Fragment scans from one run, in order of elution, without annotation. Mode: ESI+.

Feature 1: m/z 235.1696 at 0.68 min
- 84.961 / 15
- 90.978 / 16
- 113.965 / 5
- 131.087 / 3
- 155.976 / 4
- 172.955 / 16
- 172.980 / 4
- 177.057 / 14
- 179.107 / 24
- 183.914 / 14
- 196.063 / 16
- 201.925 / 14
- 203.941 / 7
- 211.943 / 8
- 212.949 / 4
- 213.923 / 48
- 217.962 / 5
- 219.937 / 5
- 230.959 / 6
- 231.936 / 5
- 235.173 / 100

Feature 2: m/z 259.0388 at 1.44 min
- 75.994 / 2
- 84.960 / 4
- 121.028 / 49
- 124.131 / 2
- 172.954 / 3
- 194.946 / 5
- 194.999 / 10
- 195.970 / 3
- 208.929 / 3
- 213.007 / 100
- 214.013 / 5
- 217.962 / 5
- 218.981 / 24
- 231.018 / 51
- 236.026 / 4
- 236.987 / 36
- 237.912 / 19
- 237.992 / 5
- 255.923 / 4

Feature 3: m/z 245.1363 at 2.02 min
- 82.077 / 1
- 84.960 / 2
- 86.097 / 17
- 96.015 / 1
- 124.087 / 33
- 185.131 / 1
- 204.934 / 2
- 240.912 / 2
- 245.136 / 100

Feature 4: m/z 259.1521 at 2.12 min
- 84.960 / 5
- 130.051 / 5
- 133.103 / 3
- 149.025 / 2
- 172.955 / 9
- 175.148 / 3
- 179.107 / 3
- 195.972 / 3
- 217.963 / 4
- 237.908 / 18
- 245.984 / 3
- 252.896 / 2
- 259.151 / 100

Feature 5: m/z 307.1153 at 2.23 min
- 84.961 / 1
- 95.086 / 1
- 97.029 / 2
- 119.015 / 1
- 121.066 / 1
- 124.088 / 2
- 125.937 / 1
- 130.088 / 6
- 145.029 / 15
- 177.055 / 56
- 289.144 / 2
- 307.120 / 100

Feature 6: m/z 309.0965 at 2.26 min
- 97.029 / 2
- 105.072 / 2
- 115.040 / 3
- 130.086 / 29
- 143.095 / 3
- 145.028 / 26
- 146.033 / 3
- 147.045 / 4
- 173.098 / 2
- 177.055 / 100
- 178.060 / 12
- 264.183 / 7
- 286.933 / 3
- 287.047 / 3
- 309.100 / 8

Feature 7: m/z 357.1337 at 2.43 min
- 87.045 / 5
- 90.978 / 26
- 137.060 / 100
- 140.028 / 5
- 151.041 / 17
- 153.056 / 10
- 165.055 / 40
- 175.075 / 83
- 177.057 / 6
- 187.077 / 5
- 196.234 / 5
- 220.939 / 21
- 264.740 / 5
- 271.096 / 33
- 277.084 / 43
- 278.093 / 9
- 279.106 / 9
- 283.101 / 7
- 285.077 / 6
- 288.923 / 6
- 291.105 / 7
- 307.098 / 8
- 309.116 / 9
- 311.131 / 7
- 321.117 / 10
- 339.129 / 19

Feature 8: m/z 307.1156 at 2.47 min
- 84.961 / 100
- 96.082 / 68
- 137.038 / 72
- 237.213 / 76
- 287.880 / 78

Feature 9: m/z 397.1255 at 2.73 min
- 80.948 / 6
- 90.065 / 5
- 101.060 / 7
- 103.040 / 9
- 123.081 / 6
- 164.810 / 6
- 229.081 / 6
- 245.039 / 7
- 353.179 / 9
- 397.126 / 100

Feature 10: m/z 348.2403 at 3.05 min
- 81.071 / 67
- 85.066 / 55
- 95.086 / 100
- 97.966 / 42
- 109.102 / 63
- 121.102 / 87
- 123.118 / 71
- 133.102 / 57
- 151.114 / 54
- 184.120 / 47
- 202.110 / 81
- 225.133 / 49
- 231.143 / 45
- 254.083 / 47
- 256.909 / 51
- 269.155 / 51
- 277.220 / 76
- 285.154 / 77
- 290.108 / 57
- 331.159 / 63
- 331.195 / 92

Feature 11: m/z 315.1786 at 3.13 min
- 84.960 / 2
- 86.097 / 2
- 99.044 / 1
- 106.066 / 1
- 109.102 / 1
- 117.034 / 1
- 121.065 / 17
- 122.069 / 4
- 123.118 / 1
- 137.060 / 2
- 145.029 / 15
- 146.033 / 2
- 149.061 / 2
- 151.077 / 2
- 157.949 / 1
- 175.078 / 2
- 177.055 / 46
- 178.058 / 18
- 204.935 / 2
- 213.093 / 1
- 230.058 / 2
- 232.932 / 11
- 250.919 / 1
- 250.939 / 8
- 251.949 / 1
- 275.131 / 1
- 281.178 / 2
- 315.178 / 100

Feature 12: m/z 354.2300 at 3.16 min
- 81.071 / 2
- 89.060 / 3
- 90.978 / 3
- 95.086 / 3
- 99.045 / 2
- 113.061 / 2
- 123.118 / 3
- 124.088 / 3
- 136.062 / 100
- 137.068 / 2
- 145.103 / 3
- 147.119 / 3
- 163.114 / 2
- 177.093 / 2
- 226.098 / 2
- 230.143 / 8
- 231.145 / 3
- 308.905 / 12
- 337.170 / 2

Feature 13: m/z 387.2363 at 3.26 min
- 86.097 / 1
- 89.060 / 1
- 105.071 / 1
- 107.087 / 1
- 123.118 / 1
- 133.087 / 2
- 137.061 / 1
- 139.077 / 1
- 150.079 / 1
- 202.109 / 1
- 216.211 / 1
- 387.235 / 100

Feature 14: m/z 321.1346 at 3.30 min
- 79.055 / 3
- 80.949 / 3
- 83.882 / 3
- 84.960 / 3
- 85.066 / 4
- 93.071 / 4
- 95.938 / 3
- 105.071 / 5
- 111.066 / 3
- 111.081 / 3
- 119.087 / 3
- 121.066 / 3
- 133.102 / 5
- 157.103 / 6
- 159.082 / 3
- 161.098 / 4
- 175.114 / 5
- 185.135 / 3
- 212.949 / 3
- 231.140 / 3
- 233.120 / 3
- 242.954 / 3
- 243.177 / 6
- 256.911 / 4
- 261.152 / 4
- 303.163 / 3
- 305.176 / 5
- 321.136 / 100

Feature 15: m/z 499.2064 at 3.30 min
- 89.061 / 8
- 123.118 / 6
- 140.069 / 10
- 151.041 / 4
- 189.095 / 4
- 205.160 / 5
- 383.126 / 5
- 483.951 / 4
- 499.204 / 100

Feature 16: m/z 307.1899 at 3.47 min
- 81.071 / 10
- 91.055 / 7
- 95.050 / 8
- 95.085 / 7
- 107.087 / 8
- 109.066 / 6
- 109.102 / 11
- 121.066 / 10
- 123.081 / 9
- 133.102 / 7
- 135.117 / 7
- 145.103 / 7
- 147.083 / 10
- 147.118 / 9
- 149.097 / 7
- 149.134 / 8
- 161.097 / 8
- 161.134 / 7
- 163.113 / 8
- 175.150 / 7
- 187.113 / 7
- 245.120 / 7
- 245.156 / 7
- 272.101 / 7
- 289.147 / 11
- 289.180 / 9
- 291.197 / 7
- 307.194 / 100

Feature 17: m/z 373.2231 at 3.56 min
- 85.066 / 1
- 90.977 / 1
- 93.071 / 1
- 103.916 / 1
- 105.071 / 1
- 121.029 / 1
- 121.066 / 1
- 121.103 / 1
- 123.082 / 1
- 133.103 / 1
- 161.097 / 1
- 329.143 / 1
- 329.179 / 1
- 329.213 / 1
- 337.110 / 1
- 355.194 / 1
- 356.195 / 1
- 357.210 / 1
- 373.221 / 100

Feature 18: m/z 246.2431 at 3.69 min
- 88.077 / 3
- 106.086 / 5
- 124.087 / 100
- 125.090 / 6
- 148.089 / 3
- 228.236 / 3
- 246.243 / 62

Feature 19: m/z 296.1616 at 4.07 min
- 81.071 / 4
- 84.961 / 15
- 95.086 / 2
- 109.102 / 4
- 123.117 / 2
- 133.065 / 12
- 158.928 / 7
- 176.939 / 12
- 186.925 / 5
- 194.950 / 3
- 204.933 / 21
- 214.921 / 10
- 222.947 / 9
- 232.907 / 6
- 232.928 / 91
- 233.936 / 2
- 250.939 / 56
- 256.266 / 2
- 279.235 / 2
- 296.161 / 100

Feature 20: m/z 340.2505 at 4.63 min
- 81.071 / 3
- 95.086 / 9
- 107.050 / 3
- 107.087 / 4
- 109.102 / 5
- 121.103 / 4
- 135.118 / 3
- 136.062 / 100
- 137.067 / 5
- 149.062 / 5
- 149.134 / 4
- 163.114 / 4
- 191.180 / 21
- 267.123 / 14
- 295.090 / 5
- 305.216 / 3
- 340.251 / 11

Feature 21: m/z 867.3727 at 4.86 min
- 437.194 / 24
- 438.205 / 6
- 453.167 / 100
- 454.171 / 23
- 455.176 / 7

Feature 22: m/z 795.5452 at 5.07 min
- 184.074 / 1
- 795.544 / 100

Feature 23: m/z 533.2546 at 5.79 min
- 81.070 / 2
- 89.060 / 3
- 95.086 / 2
- 109.101 / 2
- 143.016 / 3
- 149.060 / 3
- 167.071 / 3
- 177.055 / 9
- 195.065 / 4
- 213.076 / 18
- 214.079 / 3
- 269.138 / 3
- 471.190 / 2
- 471.263 / 4
- 476.229 / 2
- 485.198 / 2
- 486.203 / 4
- 487.257 / 4
- 499.214 / 3
- 500.220 / 14
- 501.224 / 7
- 505.261 / 6
- 506.265 / 2
- 514.236 / 3
- 515.244 / 82
- 516.247 / 37
- 517.250 / 6
- 533.254 / 100

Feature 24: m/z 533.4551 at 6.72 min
- 105.001 / 1
- 533.454 / 100

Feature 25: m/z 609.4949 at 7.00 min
- 80.055 / 3
- 81.070 / 3
- 87.044 / 3
- 89.060 / 4
- 95.086 / 4
- 102.068 / 4
- 109.101 / 4
- 111.044 / 10
- 117.091 / 4
- 124.081 / 3
- 133.086 / 3
- 135.117 / 4
- 145.102 / 3
- 146.094 / 4
- 163.112 / 5
- 165.091 / 100
- 166.095 / 11
- 177.091 / 3
- 181.122 / 14
- 191.179 / 6
- 203.107 / 7
- 205.123 / 3
- 217.123 / 7
- 282.278 / 3
- 310.310 / 3
- 427.358 / 3
- 429.372 / 3
- 447.355 / 3

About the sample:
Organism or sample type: Zea mays
Mass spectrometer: Q-Exactive
Preparation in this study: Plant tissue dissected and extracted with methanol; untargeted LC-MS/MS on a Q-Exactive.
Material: corn plant tissue
Extract: methanol
Treatment: untreated control
Project: Corn-Bacillus Interaction V
